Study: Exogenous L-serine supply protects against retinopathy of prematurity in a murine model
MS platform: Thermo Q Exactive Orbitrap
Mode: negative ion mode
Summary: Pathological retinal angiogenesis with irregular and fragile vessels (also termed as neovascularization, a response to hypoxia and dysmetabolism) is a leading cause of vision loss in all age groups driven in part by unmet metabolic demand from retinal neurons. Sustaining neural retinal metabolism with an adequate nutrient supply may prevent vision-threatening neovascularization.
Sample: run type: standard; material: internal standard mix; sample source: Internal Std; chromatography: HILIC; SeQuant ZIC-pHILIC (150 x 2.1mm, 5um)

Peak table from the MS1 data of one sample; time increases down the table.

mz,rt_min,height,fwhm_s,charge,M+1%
84.7723,10.72,6.3e3,52,-,-
129.0179,10.75,2.3e4,27,-,-
147.0662,10.75,1.8e4,38,-,-
95.0238,10.75,1.1e4,30,-,-
160.0610,10.75,1.1e4,15,-,-
225.0882,10.75,7.9e3,30,-,-
201.0769,10.75,6.5e3,28,-,-
267.0711,10.77,3.7e4,12,-,-
263.1279,10.77,2.4e4,12,-,-
111.9697,10.77,1.6e4,8,-,-
266.0256,10.77,8.4e3,15,-,-
119.0651,10.77,8.2e3,15,-,-
94.0286,10.77,6.0e3,9,-,-
164.0815,10.77,5.9e3,60,-,-
205.0703,10.79,3.2e4,12,-,-
197.9925,10.79,2.2e4,196,-,-
294.0340,10.79,2.1e4,11,-,-
145.0128,10.79,1.8e4,15,-,-
298.0227,10.79,1.4e4,19,-,-
214.9677,10.79,1.1e4,8,-,-
136.8617,10.79,8.8e3,16,-,-
316.0159,10.79,6.1e3,11,-,-
88.0391,10.79,5.4e3,33,-,-
175.0611,10.81,1.6e4,7,-,-
202.0721,10.81,1.1e4,17,-,-
119.0390,10.81,8.0e3,62,-,-
175.0234,10.81,7.8e3,152,-,-
337.9980,10.81,6.6e3,13,-,-
173.0456,10.81,6.6e3,11,-,-
89.0133,10.81,6.5e3,12,-,-
174.0657,10.81,6.2e3,12,-,-
188.0564,10.81,6.0e3,26,-,-
167.0006,10.81,5.8e3,9,-,-
255.0988,10.81,5.7e3,19,-,-
120.0553,10.84,3.3e4,19,-,-
130.0396,10.84,2.9e4,17,-,-
157.0505,10.84,2.8e4,24,-,-
148.0502,10.84,2.7e4,26,-,-
171.0663,10.84,2.5e4,22,-,-
159.0663,10.84,2.1e4,17,-,-
213.0881,10.84,1.4e4,16,-,-
162.0659,10.84,1.3e4,23,-,-
177.0768,10.84,1.3e4,20,-,-
144.0553,10.84,1.2e4,60,-,-
107.0237,10.84,1.0e4,22,-,-
216.9204,10.84,9.0e3,8,-,-
106.0594,10.84,8.5e3,19,-,-
228.0876,10.84,8.3e3,16,-,-
187.0609,10.84,8.1e3,8,-,-
185.0819,10.84,8.0e3,12,-,-
146.0345,10.84,7.6e3,19,-,-
108.0554,10.84,7.2e3,16,-,-
196.0615,10.84,6.6e3,63,-,-
119.0600,10.84,6.5e3,40,-,-
175.9529,10.84,5.9e3,52,-,-
174.0771,10.84,5.9e3,22,-,-
237.0882,10.84,5.9e3,11,-,-
243.0987,10.84,5.5e3,52,-,-
88.4972,10.84,5.5e3,28,-,-
92.0242,10.86,2.5e4,23,-,-
191.0183,10.86,2.4e4,26,-,-
87.0075,10.86,1.2e4,27,-,-
207.8286,10.88,2.8e4,180,-,-
323.0273,10.88,2.4e4,9,-,-
108.0190,10.88,1.4e4,17,-,-
149.0455,10.88,1.2e4,30,-,-
198.0771,10.88,1.1e4,24,-,-
295.7689,10.88,9.1e3,73,-,-
172.9276,10.88,8.4e3,71,-,-
78.3924,10.88,6.6e3,24,-,-
161.0819,10.88,6.6e3,24,-,-
162.0771,10.88,6.5e3,34,-,-
166.0608,10.88,6.0e3,30,-,-
110.0427,10.88,5.6e3,19,-,-
156.9536,10.92,2.1e4,77,-,-
188.9379,10.92,2.0e4,74,-,-
161.0077,10.92,8.8e3,10,-,-
172.0238,10.92,7.1e3,10,-,-
181.0703,10.95,2.7e4,12,-,-
170.0511,10.95,1.1e4,19,-,-
154.9812,10.95,7.5e3,16,-,-
238.8995,10.95,6.5e3,19,-,-
182.9955,10.95,6.1e3,12,-,-
202.9717,10.95,6.0e3,7,-,-
205.9708,10.97,2.3e4,8,-,-
225.9571,10.97,1.3e4,8,-,-
175.0609,10.97,8.0e3,11,-,-
190.9293,10.97,7.4e3,30,-,-
218.9750,10.99,1.3e4,75,-,-
216.9205,10.99,9.4e3,23,-,-
268.9068,10.99,8.0e3,38,-,-
184.9929,11.02,9.4e3,166,-,-
136.8617,11.02,7.4e3,34,-,-
198.9898,11.04,1.5e4,95,-,-
168.9792,11.04,1.1e4,153,-,-
161.0439,11.04,1.0e4,12,-,-
118.9925,11.04,7.4e3,38,-,-
94.9963,11.06,2.3e4,14,-,-
210.9125,11.06,1.9e4,80,-,-
341.2053,11.06,6.5e3,29,-,-
